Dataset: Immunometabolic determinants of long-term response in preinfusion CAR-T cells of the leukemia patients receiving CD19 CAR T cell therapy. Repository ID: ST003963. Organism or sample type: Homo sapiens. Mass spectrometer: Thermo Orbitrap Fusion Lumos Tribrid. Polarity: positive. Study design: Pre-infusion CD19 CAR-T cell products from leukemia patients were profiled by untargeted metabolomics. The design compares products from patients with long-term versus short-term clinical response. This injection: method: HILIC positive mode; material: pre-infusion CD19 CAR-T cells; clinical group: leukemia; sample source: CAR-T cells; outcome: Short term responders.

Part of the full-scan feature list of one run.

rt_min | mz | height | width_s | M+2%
8.83 | 364.9673 | 4.5e5 | 13 | -
8.83 | 522.8454 | 3.6e5 | 10 | -
8.83 | 578.7752 | 2.6e5 | 8 | -
8.83 | 658.8071 | 8.8e4 | 7 | -
8.84 | 476.8270 | 3.2e5 | 7 | -
8.84 | 498.8092 | 1.5e5 | 11 | -
8.85 | 602.8773 | 9.1e4 | 12 | -
8.86 | 430.8619 | 4.4e5 | 17 | -
8.86 | 340.9310 | 2.9e5 | 14 | -
8.87 | 442.8793 | 3.5e5 | 14 | -
8.87 | 414.8844 | 1.9e5 | 16 | -
8.88 | 332.8850 | 2.8e5 | 18 | -
8.88 | 350.8577 | 2.5e5 | 16 | -
8.88 | 391.8843 | 1.8e5 | 15 | -
8.88 | 540.8562 | 1.2e5 | 13 | -
8.89 | 386.9494 | 2.3e5 | 16 | -
8.90 | 83.0603 | 4.9e5 | 4 | -
8.90 | 188.1394 | 2.7e5 | 6 | -
8.90 | 295.9030 | 1.6e5 | 18 | -
8.90 | 352.8531 | 1.1e5 | 17 | -
8.90 | 382.9779 | 8.2e4 | 12 | -
8.91 | 448.8347 | 1.6e5 | 16 | -
8.91 | 240.9251 | 1.4e5 | 18 | -
8.91 | 362.9130 | 9.7e4 | 13 | -
8.91 | 470.8165 | 9.6e4 | 13 | -
8.91 | 544.8275 | 9.3e4 | 14 | -
8.91 | 484.9262 | 9.2e4 | 14 | -
8.91 | 418.8428 | 9.0e4 | 10 | -
8.91 | 488.2349 | 8.6e4 | 5 | -
8.93 | 346.0094 | 1.5e5 | 6 | -
8.93 | 222.9799 | 1.4e5 | 17 | -
8.93 | 219.0976 | 1.1e5 | 4 | -
8.94 | 83.0603 | 4.9e5 | 4 | -
8.94 | 422.9050 | 1.8e5 | 12 | -
8.94 | 205.0348 | 1.2e5 | 9 | -
8.94 | 404.9600 | 1.1e5 | 12 | -
8.94 | 174.1238 | 1.0e5 | 7 | -
8.95 | 134.0448 | 7.3e5 | 6 | -
8.95 | 293.0982 | 6.2e5 | 5 | -
8.95 | 112.0505 | 4.5e5 | 6 | -
